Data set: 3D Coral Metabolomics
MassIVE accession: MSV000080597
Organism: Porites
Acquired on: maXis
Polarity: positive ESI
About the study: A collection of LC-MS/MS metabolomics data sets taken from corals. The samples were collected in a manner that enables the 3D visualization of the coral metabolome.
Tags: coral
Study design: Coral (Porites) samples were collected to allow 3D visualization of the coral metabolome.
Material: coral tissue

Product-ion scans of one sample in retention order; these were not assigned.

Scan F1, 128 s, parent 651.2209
mz, Intensity
223.0540, 1760
300.9315, 1033
319.0268, 1118
326.7742, 1340
335.0183, 1620
337.1049, 10000
338.1130, 1312
338.1437, 1787
467.9076, 1564
505.7733, 1425
506.9496, 1229
546.4541, 1006
551.7455, 1061
618.1554, 1425

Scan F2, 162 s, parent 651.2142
mz, Intensity
116.0735, 1278
129.1025, 1076
239.0536, 1323
313.9839, 1323
317.1585, 1256
336.9495, 1076
337.1061, 10000
338.1121, 1099
340.1054, 1031
372.0983, 1547
406.1374, 1099
449.3650, 1166
497.0359, 1233
545.2048, 1300

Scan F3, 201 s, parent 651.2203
mz, Intensity
102.9593, 1126
131.8750, 1171
269.0414, 1104
283.1069, 1396
293.9449, 1239
314.1671, 1081
337.1036, 10000
338.1107, 2927
379.8067, 1261
403.2024, 1216
446.9706, 1149
459.9570, 1396
516.7671, 1239
534.8117, 1149

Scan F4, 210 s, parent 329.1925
mz, Intensity
63.9470, 1482
97.0463, 1482
97.9983, 1242
105.0362, 10000
129.0732, 2113
130.0688, 1307
149.0622, 6362
150.0596, 1220
152.0654, 1111
161.0079, 1133
188.0791, 1285
194.0717, 1177
237.0205, 1285
248.0967, 1329

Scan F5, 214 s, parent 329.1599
mz, Intensity
97.9963, 840
105.0342, 2727
107.0905, 892
149.0601, 10000
153.1040, 1012
178.0958, 1080
181.9819, 927
184.1523, 875
217.0828, 927
227.0649, 1166
232.9161, 995
251.1808, 1012
269.0414, 1080
309.1910, 927

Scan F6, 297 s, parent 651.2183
mz, Intensity
205.0672, 1416
247.0644, 1438
283.1538, 1263
337.1056, 10000
337.1466, 1372
337.2050, 1111
338.1089, 2484
365.1449, 1089
401.8026, 1024
435.0447, 1285
525.2427, 1133
534.0627, 1068
609.8021, 1351
648.3062, 1089

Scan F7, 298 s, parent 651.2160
mz, Intensity
154.0525, 1353
189.1301, 901
213.1209, 1018
267.1245, 952
287.1649, 1085
311.0219, 1102
318.9241, 968
328.8943, 1119
329.0782, 968
329.4101, 1185
337.1049, 10000
338.1082, 1119
367.1838, 985
508.9257, 952

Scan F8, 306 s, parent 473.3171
mz, Intensity
82.9460, 957
118.0879, 10000
135.0228, 1323
137.1380, 917
152.0511, 4011
176.0697, 998
222.1585, 978
227.0800, 1100
276.9931, 1080
277.0560, 1059
303.0078, 1120
303.1670, 1323
422.3361, 1426
436.9667, 998

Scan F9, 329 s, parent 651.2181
mz, Intensity
155.9159, 1268
163.0751, 1393
211.0915, 1559
239.0507, 1164
241.1637, 1372
337.1053, 10000
338.1087, 1892
354.8788, 1102
356.3033, 1164
370.8151, 1102
371.8570, 1227
473.3155, 1600
491.8999, 1227
547.3330, 1206

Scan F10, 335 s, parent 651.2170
mz, Intensity
101.0642, 1448
144.0338, 1382
175.0321, 1470
255.0645, 1382
279.0747, 1316
321.1432, 1492
337.1055, 10000
338.1058, 3640
338.1441, 1250
364.2228, 1600
407.2122, 1272
434.9041, 1644
500.9084, 1338
568.2141, 1294

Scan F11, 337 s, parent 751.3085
mz, Intensity
108.0079, 1080
318.1366, 977
337.1029, 1110
338.1148, 902
391.3015, 1110
434.1209, 977
437.1920, 10000
438.1935, 1908
438.2434, 932
439.1959, 1450
478.1803, 843
501.0373, 917
642.8217, 828
748.2659, 843

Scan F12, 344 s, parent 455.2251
mz, Intensity
82.9477, 1971
104.9291, 1594
111.1392, 2203
123.0453, 2087
141.0531, 1884
223.0944, 5044
237.1135, 3682
241.1057, 10000
242.1059, 1624
295.9487, 1826
337.1575, 7998
339.1714, 1565
341.1577, 2115
370.0763, 1652
